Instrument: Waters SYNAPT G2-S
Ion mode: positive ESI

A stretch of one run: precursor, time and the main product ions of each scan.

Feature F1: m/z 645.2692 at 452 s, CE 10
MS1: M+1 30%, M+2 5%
++++ above 60% of base peak: 645.2651. ++ 5-25%: 246.9872; 507.0428. + below 5%: 73.9927; 81.9944; 337.9235; 367.8863; 456.1606; 497.3702; 561.8625.

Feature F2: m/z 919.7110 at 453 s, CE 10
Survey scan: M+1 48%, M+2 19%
++++ above 60% of base peak: 919.7086. +++ 25-60%: 281.9024; 312.8319; 434.3998. ++ 5-25%: 305.9946; 373.3390; 495.2953; 593.9035; 700.7035; 755.3638.

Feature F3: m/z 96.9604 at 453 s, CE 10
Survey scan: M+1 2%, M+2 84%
++++ above 60% of base peak: 74.5583. ++ 5-25%: 69.8032; 72.3435; 84.1557; 86.8025.

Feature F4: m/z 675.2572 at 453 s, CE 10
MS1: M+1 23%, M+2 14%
++++ above 60% of base peak: 233.9344; 242.0152; 310.8051; 540.2660; 560.2890. +++ 25-60%: 218.1575; 351.3068; 402.0925; 418.9763; 559.0247.

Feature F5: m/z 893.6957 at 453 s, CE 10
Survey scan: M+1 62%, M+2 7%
++++ above 60% of base peak: 893.6846. +++ 25-60%: 335.2571; 483.3136. ++ 5-25%: 179.1777; 241.0926; 243.9436; 344.8728; 595.4745; 775.5155; 849.6086.

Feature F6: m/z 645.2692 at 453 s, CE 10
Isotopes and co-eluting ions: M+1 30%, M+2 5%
++++ above 60% of base peak: 645.2723. ++ 5-25%: 287.0948; 399.1672; 399.1795; 400.1630; 417.0677; 563.9287. + below 5%: 256.7865; 312.1054; 395.3894.

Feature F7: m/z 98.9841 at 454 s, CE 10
++++ above 60% of base peak: 52.6722. + below 5%: 52.7016; 54.4643; 65.3967; 78.8520; 85.7853.

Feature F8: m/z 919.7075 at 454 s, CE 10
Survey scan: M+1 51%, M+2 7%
++++ above 60% of base peak: 919.7131. ++ 5-25%: 311.9249; 489.8930; 522.8618; 535.2833; 679.3937; 692.2867; 707.2753; 798.4211; 881.3536.

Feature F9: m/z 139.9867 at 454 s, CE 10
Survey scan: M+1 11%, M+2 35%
++++ above 60% of base peak: 51.9413; 74.4921; 76.6427; 84.3282; 111.5141.

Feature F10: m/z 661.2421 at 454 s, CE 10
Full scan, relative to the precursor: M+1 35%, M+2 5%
++++ above 60% of base peak: 186.9590; 327.9346; 645.3986; 661.2493. +++ 25-60%: 50.9639; 62.0145; 222.9866; 570.1659; 594.9080; 661.2330.

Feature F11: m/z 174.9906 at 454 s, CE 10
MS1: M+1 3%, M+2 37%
++++ above 60% of base peak: 61.9409; 97.9307; 129.0659. +++ 25-60%: 125.1582.

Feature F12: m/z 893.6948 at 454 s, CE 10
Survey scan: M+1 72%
++++ above 60% of base peak: 893.7053. ++ 5-25%: 130.0449; 450.7113; 503.4919; 520.8144; 532.2134; 775.2302; 855.7787; 875.8193; 877.7291.

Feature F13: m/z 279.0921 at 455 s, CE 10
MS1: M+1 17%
++++ above 60% of base peak: 201.0479; 279.0898. +++ 25-60%: 173.0502. ++ 5-25%: 98.9181; 179.9860; 201.0392; 202.0502; 255.1488; 262.0727.

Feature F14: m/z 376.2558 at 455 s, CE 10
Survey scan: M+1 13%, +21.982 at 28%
++++ above 60% of base peak: 376.2559. ++ 5-25%: 93.9565; 275.1802; 276.1786; 287.1633; 292.2051; 303.1867; 320.1460; 333.2256; 350.7783.

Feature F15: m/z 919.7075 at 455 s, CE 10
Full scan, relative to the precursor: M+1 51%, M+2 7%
++++ above 60% of base peak: 919.7117. +++ 25-60%: 550.6011. ++ 5-25%: 128.8473; 309.2629; 447.3602; 681.7440; 684.1487; 829.4798; 857.9794; 898.5886.

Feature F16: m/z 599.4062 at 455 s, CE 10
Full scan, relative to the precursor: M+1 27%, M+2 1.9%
++++ above 60% of base peak: 599.4019. ++ 5-25%: 143.0819; 149.1313; 161.0894; 168.0684; 204.1742; 299.1928; 544.7038; 563.3866; 571.9991.

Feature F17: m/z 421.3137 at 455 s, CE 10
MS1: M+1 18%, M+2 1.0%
++++ above 60% of base peak: 326.8549. ++ 5-25%: 345.0446; 376.2538; 376.2623. + below 5%: 195.8229; 304.2874; 326.8806; 326.9290; 327.8358; 367.1933.

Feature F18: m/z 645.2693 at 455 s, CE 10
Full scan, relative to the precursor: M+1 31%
++++ above 60% of base peak: 212.8300. +++ 25-60%: 127.0403; 210.2495; 248.9998; 363.8651; 399.1657; 460.7917; 545.1680; 562.7236; 645.2616.

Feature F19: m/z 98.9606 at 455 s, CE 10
++++ above 60% of base peak: 56.7574; 71.4870; 79.5044; 91.3920.

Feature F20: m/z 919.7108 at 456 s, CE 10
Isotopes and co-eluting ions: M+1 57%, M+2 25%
++++ above 60% of base peak: 919.7120. +++ 25-60%: 891.6190. ++ 5-25%: 202.8148; 504.5211; 584.9315; 632.3483; 740.6029; 784.6990; 792.6490; 899.6942.

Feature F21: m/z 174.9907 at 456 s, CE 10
++++ above 60% of base peak: 145.0972. +++ 25-60%: 51.6558; 62.7727; 73.4444; 83.5893; 124.5525; 156.8345.

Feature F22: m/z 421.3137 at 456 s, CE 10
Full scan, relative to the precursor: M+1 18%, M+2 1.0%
++++ above 60% of base peak: 128.1444; 130.0802; 167.9653; 341.7830; 376.2630; 402.3685; 421.3111. +++ 25-60%: 71.9996; 84.0836; 292.1963.

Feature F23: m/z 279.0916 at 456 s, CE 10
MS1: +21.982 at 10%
++++ above 60% of base peak: 279.0879. +++ 25-60%: 201.0442. ++ 5-25%: 57.0665; 116.0821; 122.9988; 123.0800; 173.0497; 174.9090; 201.0638; 202.0463.

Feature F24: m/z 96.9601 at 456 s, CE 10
++++ above 60% of base peak: 60.2481; 67.9982; 81.3032; 87.1250.

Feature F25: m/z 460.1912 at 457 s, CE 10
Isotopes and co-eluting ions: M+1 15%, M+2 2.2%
++++ above 60% of base peak: 460.1930. +++ 25-60%: 265.9476; 304.1592. ++ 5-25%: 68.9419; 76.9568; 255.0860; 277.2435; 316.2279; 370.7803; 381.0587.

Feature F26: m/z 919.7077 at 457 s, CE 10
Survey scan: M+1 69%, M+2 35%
++++ above 60% of base peak: 807.1662; 919.7178. +++ 25-60%: 402.1231. ++ 5-25%: 139.9578; 158.0198; 207.1582; 740.1908; 749.4591; 801.7515; 829.7704.

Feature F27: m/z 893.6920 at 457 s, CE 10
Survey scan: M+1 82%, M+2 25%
++++ above 60% of base peak: 893.6884. +++ 25-60%: 726.0234; 733.6541; 841.8930. ++ 5-25%: 69.9024; 71.9194; 254.7597; 448.9677; 550.5239; 723.0480.

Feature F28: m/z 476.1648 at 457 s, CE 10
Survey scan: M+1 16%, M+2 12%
++++ above 60% of base peak: 413.0878; 476.1714. +++ 25-60%: 204.9227; 231.7501; 268.1318; 387.3237; 434.7885. ++ 5-25%: 68.0863; 90.9517; 394.7835.

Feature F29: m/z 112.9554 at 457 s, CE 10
++++ above 60% of base peak: 52.6287; 55.3056; 66.5713; 74.7216; 76.1512; 76.5063; 78.3027; 79.7326.

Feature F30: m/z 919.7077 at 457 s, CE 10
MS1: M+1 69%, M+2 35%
++++ above 60% of base peak: 919.7028. +++ 25-60%: 303.0456; 570.3340. ++ 5-25%: 103.9648; 103.9782; 277.9832; 332.8406; 347.7554; 479.2883; 805.7567.

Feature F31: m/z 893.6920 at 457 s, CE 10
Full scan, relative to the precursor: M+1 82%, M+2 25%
++++ above 60% of base peak: 893.6962. +++ 25-60%: 758.8685; 830.2110. ++ 5-25%: 140.0453; 265.2730; 496.2541; 515.2644; 704.2021; 786.2577; 789.5497.

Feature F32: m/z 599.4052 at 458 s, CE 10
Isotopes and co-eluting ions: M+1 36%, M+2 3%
++++ above 60% of base peak: 211.1445; 442.3251. +++ 25-60%: 70.0908; 111.8738; 177.1221; 187.1497; 194.1097; 201.2122; 311.3577; 404.6951.

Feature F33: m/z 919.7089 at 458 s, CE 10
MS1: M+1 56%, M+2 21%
++++ above 60% of base peak: 919.7175. ++ 5-25%: 142.0931; 477.3982; 563.6874; 584.9078; 586.6206; 684.4000; 743.5249; 797.8274; 877.3330.

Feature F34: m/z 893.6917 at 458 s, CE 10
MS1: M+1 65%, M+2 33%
++++ above 60% of base peak: 893.6913. ++ 5-25%: 73.0003; 119.9463; 139.9134; 311.2999; 565.1270; 670.3793; 786.6562; 801.5041; 836.3817.

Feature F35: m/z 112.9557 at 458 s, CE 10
++++ above 60% of base peak: 59.4383; 61.6402; 63.5382; 95.5008; 104.6545; 110.1073.

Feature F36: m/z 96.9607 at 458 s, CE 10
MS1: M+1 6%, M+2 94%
++++ above 60% of base peak: 59.6476; 64.5506; 68.8322; 79.7189; 84.4570.

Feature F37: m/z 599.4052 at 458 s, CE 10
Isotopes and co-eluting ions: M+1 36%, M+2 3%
++++ above 60% of base peak: 599.4009. +++ 25-60%: 89.0606; 253.1942; 383.2723; 548.9827. ++ 5-25%: 182.8943; 263.1738; 334.2175; 377.2468; 446.6664.

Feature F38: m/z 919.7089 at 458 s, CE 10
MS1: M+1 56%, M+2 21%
++++ above 60% of base peak: 919.7095. +++ 25-60%: 821.6633; 900.2079. ++ 5-25%: 99.0006; 564.2609; 568.5970; 615.7339; 763.7738; 821.8826; 883.1297.

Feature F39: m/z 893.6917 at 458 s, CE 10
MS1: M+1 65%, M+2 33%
++++ above 60% of base peak: 794.3274; 893.6963. +++ 25-60%: 532.0574; 554.5717; 616.1765; 893.6812. ++ 5-25%: 130.9291; 464.3608; 544.8263; 586.8973.

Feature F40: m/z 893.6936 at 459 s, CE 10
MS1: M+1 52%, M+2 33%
++++ above 60% of base peak: 893.6848. +++ 25-60%: 745.4118; 758.8317. ++ 5-25%: 534.9548; 580.2430; 612.4432; 652.1103; 804.2845; 813.5001; 850.0661.

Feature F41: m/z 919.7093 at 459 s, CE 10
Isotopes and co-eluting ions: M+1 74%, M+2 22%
++++ above 60% of base peak: 919.7094. ++ 5-25%: 248.9563; 553.2427; 639.4700; 663.0276; 690.5817; 891.3334; 893.6888. + below 5%: 334.7930; 795.0327.

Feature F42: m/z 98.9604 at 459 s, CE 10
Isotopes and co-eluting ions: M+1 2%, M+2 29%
++++ above 60% of base peak: 63.8086; 74.9182; 94.9271.

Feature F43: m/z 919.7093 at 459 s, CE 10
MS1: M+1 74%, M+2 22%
++++ above 60% of base peak: 919.7045. +++ 25-60%: 563.1030; 720.2096. ++ 5-25%: 254.0617; 312.3188; 359.7622; 461.7931; 634.0984; 648.3197; 899.7891.

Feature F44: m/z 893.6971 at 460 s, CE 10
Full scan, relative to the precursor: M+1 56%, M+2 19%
++++ above 60% of base peak: 425.2030; 481.6796; 799.7119; 893.6913. +++ 25-60%: 464.8968; 649.7312; 657.2872; 667.2820; 709.6009; 838.1644.

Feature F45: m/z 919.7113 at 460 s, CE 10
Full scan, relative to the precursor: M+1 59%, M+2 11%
++++ above 60% of base peak: 919.7052. +++ 25-60%: 831.8491. ++ 5-25%: 114.8867; 134.0424; 192.8961; 192.9189; 658.5437; 686.8950; 734.9731; 854.5435.

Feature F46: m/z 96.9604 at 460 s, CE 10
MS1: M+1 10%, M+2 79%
++++ above 60% of base peak: 79.8692; 84.6807.

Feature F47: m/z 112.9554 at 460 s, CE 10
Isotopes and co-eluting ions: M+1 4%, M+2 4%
++++ above 60% of base peak: 72.8351; 76.3117; 78.2892. +++ 25-60%: 64.4301; 69.4883; 72.3778; 73.8824; 75.5466; 76.3003.

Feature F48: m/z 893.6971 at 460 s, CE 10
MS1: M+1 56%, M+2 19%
++++ above 60% of base peak: 605.4760; 664.2949. +++ 25-60%: 63.0580; 270.2667; 551.2982; 625.6507; 639.3979; 749.0570; 794.8080; 881.7532.

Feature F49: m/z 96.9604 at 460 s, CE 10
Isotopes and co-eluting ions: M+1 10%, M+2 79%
++++ above 60% of base peak: 67.9641. ++ 5-25%: 61.9150; 62.7727; 66.5691.

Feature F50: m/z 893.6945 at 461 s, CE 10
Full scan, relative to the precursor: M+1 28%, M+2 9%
++++ above 60% of base peak: 893.6832; 893.6995. +++ 25-60%: 128.1249; 200.7601; 260.0298; 316.2177; 480.3764; 532.3926; 579.7510; 617.1588.

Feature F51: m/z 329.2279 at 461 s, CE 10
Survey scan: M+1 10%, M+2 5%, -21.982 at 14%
++++ above 60% of base peak: 329.2288. ++ 5-25%: 195.0435; 214.0177; 217.8392; 218.9599; 288.9746.

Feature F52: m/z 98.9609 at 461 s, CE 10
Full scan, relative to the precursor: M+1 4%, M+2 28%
++++ above 60% of base peak: 60.2365; 78.1221; 93.0191.

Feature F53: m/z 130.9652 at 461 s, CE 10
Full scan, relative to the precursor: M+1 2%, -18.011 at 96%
++++ above 60% of base peak: 116.0632. +++ 25-60%: 65.8766; 118.7581.

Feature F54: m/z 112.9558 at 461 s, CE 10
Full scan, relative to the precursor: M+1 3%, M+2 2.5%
++++ above 60% of base peak: 76.0167; 80.6941. +++ 25-60%: 54.4921; 72.6096; 81.1150.

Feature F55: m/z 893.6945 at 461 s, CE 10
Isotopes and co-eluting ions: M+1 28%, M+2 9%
++++ above 60% of base peak: 168.0597; 893.6960. +++ 25-60%: 336.8270. ++ 5-25%: 115.1236; 171.0632; 231.8433; 336.2910; 375.9406; 573.8088; 716.4958.

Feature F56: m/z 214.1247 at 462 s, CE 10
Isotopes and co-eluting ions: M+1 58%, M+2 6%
++++ above 60% of base peak: 117.0703; 157.0208; 158.0607. +++ 25-60%: 62.9303; 70.9884.

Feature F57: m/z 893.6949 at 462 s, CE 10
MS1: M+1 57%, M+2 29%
++++ above 60% of base peak: 893.6894. +++ 25-60%: 893.7039. ++ 5-25%: 77.9994; 229.1916; 271.7621; 321.8535; 333.8794; 670.1187; 778.4824; 886.9788.

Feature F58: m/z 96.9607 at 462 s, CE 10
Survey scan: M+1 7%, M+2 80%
++++ above 60% of base peak: 58.5788; 90.1323; 93.6069.

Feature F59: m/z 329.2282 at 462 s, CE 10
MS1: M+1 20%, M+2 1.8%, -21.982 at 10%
++++ above 60% of base peak: 160.8637; 247.8948; 329.2300. +++ 25-60%: 62.0510; 133.0845; 151.8417; 191.9945; 201.8795; 249.8283; 290.8580.

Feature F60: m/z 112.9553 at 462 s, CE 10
++++ above 60% of base peak: 102.7304. +++ 25-60%: 63.8327; 76.6007; 84.6415; 86.4832.

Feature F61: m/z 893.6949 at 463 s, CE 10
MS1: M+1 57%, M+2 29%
++++ above 60% of base peak: 893.6954. +++ 25-60%: 109.8666; 730.4418; 783.0294. ++ 5-25%: 142.8759; 203.8826; 204.8688; 525.4693; 779.0071.

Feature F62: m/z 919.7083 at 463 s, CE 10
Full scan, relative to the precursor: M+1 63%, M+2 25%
++++ above 60% of base peak: 409.7642; 489.3622; 808.1508; 818.7823; 818.9620; 919.6971; 919.7108. +++ 25-60%: 271.3082; 388.9583; 660.2441.

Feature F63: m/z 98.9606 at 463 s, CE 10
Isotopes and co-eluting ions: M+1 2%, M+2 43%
++++ above 60% of base peak: 54.7536; 59.0128; 62.0372; 73.4715; 83.1293; 88.3568; 89.2321; 90.2382.

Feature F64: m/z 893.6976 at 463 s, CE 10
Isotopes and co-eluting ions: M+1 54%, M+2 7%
++++ above 60% of base peak: 386.4168. +++ 25-60%: 893.6901. ++ 5-25%: 409.2607; 645.5444; 868.6031. + below 5%: 162.0509; 712.3895; 805.3632; 834.9143; 889.8320.

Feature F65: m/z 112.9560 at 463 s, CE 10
++++ above 60% of base peak: 66.8715; 104.8644.

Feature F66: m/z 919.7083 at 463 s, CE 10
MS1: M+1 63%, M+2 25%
++++ above 60% of base peak: 919.7126. ++ 5-25%: 134.8647; 248.2424; 286.9706; 307.9136; 326.9738; 647.1647; 655.5858; 891.7432; 913.1120.

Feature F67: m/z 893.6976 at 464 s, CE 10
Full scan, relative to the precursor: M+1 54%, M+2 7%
++++ above 60% of base peak: 307.0805; 534.8840; 641.2065; 876.1968. +++ 25-60%: 557.3594; 706.6538; 760.0935; 829.2571; 831.8733; 893.7089.

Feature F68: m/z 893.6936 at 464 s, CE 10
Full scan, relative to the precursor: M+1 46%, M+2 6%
++++ above 60% of base peak: 893.7004. +++ 25-60%: 628.3167; 741.9716; 748.7792. ++ 5-25%: 393.4847; 472.4678; 657.3663; 691.7813; 791.5921; 812.8901.

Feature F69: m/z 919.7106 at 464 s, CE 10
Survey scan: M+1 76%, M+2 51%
++++ above 60% of base peak: 919.7068. ++ 5-25%: 86.8656; 131.0842; 354.2881; 370.4354; 439.6689; 479.3615; 676.7628; 893.6981; 903.1691.

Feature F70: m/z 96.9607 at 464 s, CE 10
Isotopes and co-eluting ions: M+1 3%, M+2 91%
++++ above 60% of base peak: 51.5067; 77.5388.

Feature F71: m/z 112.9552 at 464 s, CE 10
++++ above 60% of base peak: 80.3149; 84.6355. +++ 25-60%: 53.8140; 76.6388; 95.5349.

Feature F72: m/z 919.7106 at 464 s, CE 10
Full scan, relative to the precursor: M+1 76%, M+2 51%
++++ above 60% of base peak: 919.7017. +++ 25-60%: 734.8960. ++ 5-25%: 53.0100; 139.9647; 546.6746; 565.1106; 614.7457; 669.7909; 838.9048; 857.9456.

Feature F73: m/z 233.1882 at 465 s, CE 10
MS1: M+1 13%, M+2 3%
++++ above 60% of base peak: 214.0273; 233.1885. +++ 25-60%: 217.1564. ++ 5-25%: 56.0426; 56.9566; 91.0537; 101.9315; 217.1620.

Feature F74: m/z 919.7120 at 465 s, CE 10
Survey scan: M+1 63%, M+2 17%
++++ above 60% of base peak: 919.7104. +++ 25-60%: 252.0808; 290.0237; 363.9196. ++ 5-25%: 59.0520; 516.9067; 578.1393; 616.8271; 680.9224; 714.9673.

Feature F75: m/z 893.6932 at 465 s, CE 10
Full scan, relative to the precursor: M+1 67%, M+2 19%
++++ above 60% of base peak: 893.6879. +++ 25-60%: 263.8247. ++ 5-25%: 240.1252; 243.0157; 326.3148; 571.0219; 710.5440; 742.9397; 777.1232; 830.5573.

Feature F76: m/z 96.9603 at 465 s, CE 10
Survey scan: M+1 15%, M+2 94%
++++ above 60% of base peak: 54.7975.

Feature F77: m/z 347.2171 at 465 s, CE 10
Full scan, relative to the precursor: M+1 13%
++++ above 60% of base peak: 225.8135. +++ 25-60%: 197.9290; 198.8751; 198.8949; 204.0535; 214.1024.

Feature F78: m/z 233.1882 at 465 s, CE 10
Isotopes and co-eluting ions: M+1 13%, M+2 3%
++++ above 60% of base peak: 233.1852. +++ 25-60%: 149.0601; 172.0865; 180.0897; 196.8906; 217.1527; 217.1591. ++ 5-25%: 135.8437; 149.9631; 172.0794.

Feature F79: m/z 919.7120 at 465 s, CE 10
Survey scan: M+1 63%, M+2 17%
++++ above 60% of base peak: 919.7079. +++ 25-60%: 376.1665; 706.5336. ++ 5-25%: 255.8287; 370.2187; 383.7265; 489.9036; 711.0833; 793.7825; 911.4136.

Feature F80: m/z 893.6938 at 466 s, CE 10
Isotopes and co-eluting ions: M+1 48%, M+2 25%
++++ above 60% of base peak: 893.6830; 893.7026. +++ 25-60%: 214.1200; 524.9333; 534.4846; 677.6132; 781.0271. ++ 5-25%: 432.0547; 758.2013; 837.5062.

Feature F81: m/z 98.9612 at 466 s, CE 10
++++ above 60% of base peak: 55.5802; 59.0470; 74.2582.

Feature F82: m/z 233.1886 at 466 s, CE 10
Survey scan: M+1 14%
++++ above 60% of base peak: 130.0288; 133.9111; 149.9054; 233.1895. +++ 25-60%: 140.8948; 150.9140; 204.1484; 217.1591; 218.9258; 222.8767.

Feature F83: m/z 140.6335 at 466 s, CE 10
++++ above 60% of base peak: 74.9503; 97.6268. +++ 25-60%: 70.6371; 75.9765; 98.9831.

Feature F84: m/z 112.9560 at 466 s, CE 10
++++ above 60% of base peak: 58.0437. +++ 25-60%: 57.7460; 110.9736.

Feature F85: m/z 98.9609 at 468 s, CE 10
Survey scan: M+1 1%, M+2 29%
++++ above 60% of base peak: 72.3811; 79.9610; 88.0766.

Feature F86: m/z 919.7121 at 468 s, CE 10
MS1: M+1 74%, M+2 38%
++++ above 60% of base peak: 919.7120. ++ 5-25%: 118.9631; 131.9781; 319.3008; 363.0255; 725.9189; 871.9097; 913.4517.

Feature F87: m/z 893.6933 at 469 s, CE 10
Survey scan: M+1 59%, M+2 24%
++++ above 60% of base peak: 893.7006. +++ 25-60%: 63.9879; 171.0807; 172.9866; 265.7335; 570.6827; 666.1370; 730.1373; 829.7888; 893.6837.

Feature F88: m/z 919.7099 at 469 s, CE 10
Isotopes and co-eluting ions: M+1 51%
++++ above 60% of base peak: 414.3105; 919.7166. +++ 25-60%: 378.7787; 883.1852; 895.6968; 917.8526. ++ 5-25%: 109.9789; 112.9320; 140.9834; 275.7936.

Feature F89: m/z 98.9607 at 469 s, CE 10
++++ above 60% of base peak: 62.1422; 64.5301; 65.8543; 73.5155; 74.1427; 76.5798.

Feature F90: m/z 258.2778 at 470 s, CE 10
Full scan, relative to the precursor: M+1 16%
++++ above 60% of base peak: 152.8915; 157.8967; 226.0781; 248.8314. +++ 25-60%: 96.0889; 239.0819.

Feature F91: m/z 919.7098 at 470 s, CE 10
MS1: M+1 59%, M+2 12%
++++ above 60% of base peak: 919.7105. +++ 25-60%: 298.2712. ++ 5-25%: 130.0657; 163.8439; 210.1412; 297.0720; 405.8257; 594.2516; 615.5950; 710.9572.

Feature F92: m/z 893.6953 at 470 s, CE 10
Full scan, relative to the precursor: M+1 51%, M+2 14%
++++ above 60% of base peak: 893.6992. +++ 25-60%: 885.3517. ++ 5-25%: 72.0674; 228.7984; 250.9214; 258.1525; 362.3815; 631.5968; 647.0906; 666.5678.

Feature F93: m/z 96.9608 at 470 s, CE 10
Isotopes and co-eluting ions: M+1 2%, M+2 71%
++++ above 60% of base peak: 51.2091; 67.0253; 67.5706; 71.9750; 85.9921; 90.6160.

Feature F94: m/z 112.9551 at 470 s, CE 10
++++ above 60% of base peak: 50.8835; 62.0217; 96.3920; 104.0795; 108.5192.

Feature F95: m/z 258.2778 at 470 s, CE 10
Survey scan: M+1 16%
++++ above 60% of base peak: 61.8935; 76.0717; 109.9060; 160.8585; 188.1205; 202.1424; 204.8290; 216.8815.

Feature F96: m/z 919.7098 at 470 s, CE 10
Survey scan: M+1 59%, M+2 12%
++++ above 60% of base peak: 919.7081. ++ 5-25%: 350.1432; 394.2860; 414.4116; 423.4873; 625.8708; 754.3744; 867.0507; 903.7844; 911.6691.

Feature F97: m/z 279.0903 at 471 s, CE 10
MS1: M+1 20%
++++ above 60% of base peak: 201.0424; 201.0478; 279.0881. +++ 25-60%: 50.9482; 103.0237; 110.0493; 172.8628; 201.0604; 202.0456; 241.1854.

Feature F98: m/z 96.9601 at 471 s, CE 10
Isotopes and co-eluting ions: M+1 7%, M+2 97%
++++ above 60% of base peak: 50.4783; 52.9528; 57.1325; 66.7201; 67.9964; 77.6960; 79.4128.

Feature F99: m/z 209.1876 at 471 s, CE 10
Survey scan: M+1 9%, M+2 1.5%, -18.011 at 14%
++++ above 60% of base peak: 123.9676; 125.0943; 134.8976; 141.0458; 171.9790. +++ 25-60%: 70.9146; 107.0840; 119.9588; 126.9581; 195.0967.

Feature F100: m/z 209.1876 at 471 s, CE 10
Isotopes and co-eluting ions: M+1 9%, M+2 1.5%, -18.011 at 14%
++++ above 60% of base peak: 128.9588; 140.0555; 149.9048. +++ 25-60%: 93.0752; 99.0437.

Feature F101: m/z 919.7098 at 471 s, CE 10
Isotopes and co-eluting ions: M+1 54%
++++ above 60% of base peak: 633.2342. +++ 25-60%: 90.8848; 332.1198; 423.9821; 426.8849; 451.2724; 802.5866; 829.5369; 848.3875; 903.0486.

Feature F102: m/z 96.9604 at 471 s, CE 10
++++ above 60% of base peak: 56.0789; 71.1928; 81.3762; 82.8963.

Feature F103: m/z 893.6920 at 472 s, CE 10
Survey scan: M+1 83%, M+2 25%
++++ above 60% of base peak: 104.9228. +++ 25-60%: 893.6916. ++ 5-25%: 750.0715. + below 5%: 104.9653; 132.1778; 638.1658; 762.4951; 800.8416; 809.9224; 839.3231.

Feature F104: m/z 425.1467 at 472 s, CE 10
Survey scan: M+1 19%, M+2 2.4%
++++ above 60% of base peak: 90.9745; 131.1046; 262.0692; 339.1495; 358.8475. +++ 25-60%: 114.0304; 116.0306; 259.9121; 306.6961; 425.1463.

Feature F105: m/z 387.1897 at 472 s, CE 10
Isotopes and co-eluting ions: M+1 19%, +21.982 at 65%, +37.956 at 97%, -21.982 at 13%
++++ above 60% of base peak: 213.9394. +++ 25-60%: 129.0613; 329.8047; 331.1212. ++ 5-25%: 175.0129; 206.7901; 268.8980; 322.7707; 331.1360; 336.8273.

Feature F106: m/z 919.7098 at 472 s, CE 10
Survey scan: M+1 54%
++++ above 60% of base peak: 919.7090. +++ 25-60%: 104.9467; 394.9329; 725.0390. ++ 5-25%: 69.9058; 412.9854; 438.7121; 612.8541; 720.3353; 879.1088.

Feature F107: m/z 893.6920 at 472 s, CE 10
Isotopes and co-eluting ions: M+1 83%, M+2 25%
++++ above 60% of base peak: 147.1136. ++ 5-25%: 136.0206; 155.0877; 177.1607; 716.4267; 784.8701; 794.3593; 864.8760; 893.7024. + below 5%: 744.3817.

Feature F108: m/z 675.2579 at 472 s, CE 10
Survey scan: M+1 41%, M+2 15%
++++ above 60% of base peak: 675.2562. +++ 25-60%: 136.1711. ++ 5-25%: 384.2059. + below 5%: 418.6852; 500.0211; 544.6577; 598.4325; 606.6289; 631.2505; 670.8761.

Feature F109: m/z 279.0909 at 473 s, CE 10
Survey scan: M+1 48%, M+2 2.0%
++++ above 60% of base peak: 201.0511; 279.0931. +++ 25-60%: 201.0424; 221.1528. ++ 5-25%: 54.0682; 107.9641; 207.7560.

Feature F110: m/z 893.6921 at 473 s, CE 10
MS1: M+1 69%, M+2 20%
++++ above 60% of base peak: 893.6926. +++ 25-60%: 173.8447; 324.3607; 351.0019; 871.7854. ++ 5-25%: 193.9713; 253.8613; 409.1255; 649.7354; 722.0047.

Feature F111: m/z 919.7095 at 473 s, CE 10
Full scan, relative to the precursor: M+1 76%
++++ above 60% of base peak: 919.7153. +++ 25-60%: 375.9106; 375.9488; 654.1870; 856.6511; 894.7030. ++ 5-25%: 543.9632; 723.1016; 856.2275; 856.3052.

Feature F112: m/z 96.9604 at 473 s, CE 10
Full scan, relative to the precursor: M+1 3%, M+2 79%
++++ above 60% of base peak: 52.4520; 53.3964; 80.9115.

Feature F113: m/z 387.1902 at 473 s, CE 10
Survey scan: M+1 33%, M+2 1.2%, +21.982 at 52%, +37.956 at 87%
++++ above 60% of base peak: 231.0770; 346.0463. +++ 25-60%: 77.9372; 175.0129; 269.0770; 271.9599; 290.9379; 303.0723; 332.1549.

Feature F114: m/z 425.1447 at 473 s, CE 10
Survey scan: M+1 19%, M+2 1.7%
++++ above 60% of base peak: 189.9073; 358.8094; 386.9671; 387.1671.

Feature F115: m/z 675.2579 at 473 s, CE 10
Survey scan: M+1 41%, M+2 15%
++++ above 60% of base peak: 675.2589. + below 5%: 125.0369; 223.1692; 510.1736; 516.7054; 541.9120; 565.9034; 594.1985; 611.4601; 660.7132.

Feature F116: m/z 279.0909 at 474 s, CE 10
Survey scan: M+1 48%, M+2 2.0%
++++ above 60% of base peak: 279.0927. +++ 25-60%: 94.9593; 171.0305; 201.0426; 201.0531. ++ 5-25%: 87.0857; 123.0002; 143.0854; 195.9082; 202.0469.

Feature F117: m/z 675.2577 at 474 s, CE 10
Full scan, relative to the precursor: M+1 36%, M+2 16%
++++ above 60% of base peak: 675.2581. + below 5%: 91.9146; 402.9691; 414.7894; 475.7021; 489.6603; 540.0695; 577.7991; 610.0510; 646.3007.

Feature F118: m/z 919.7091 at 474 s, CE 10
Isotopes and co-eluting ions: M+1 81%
++++ above 60% of base peak: 737.6885; 919.7095. +++ 25-60%: 94.0834; 452.0112; 563.0231; 606.5634; 677.1138; 896.6829. ++ 5-25%: 739.0873; 759.0049.
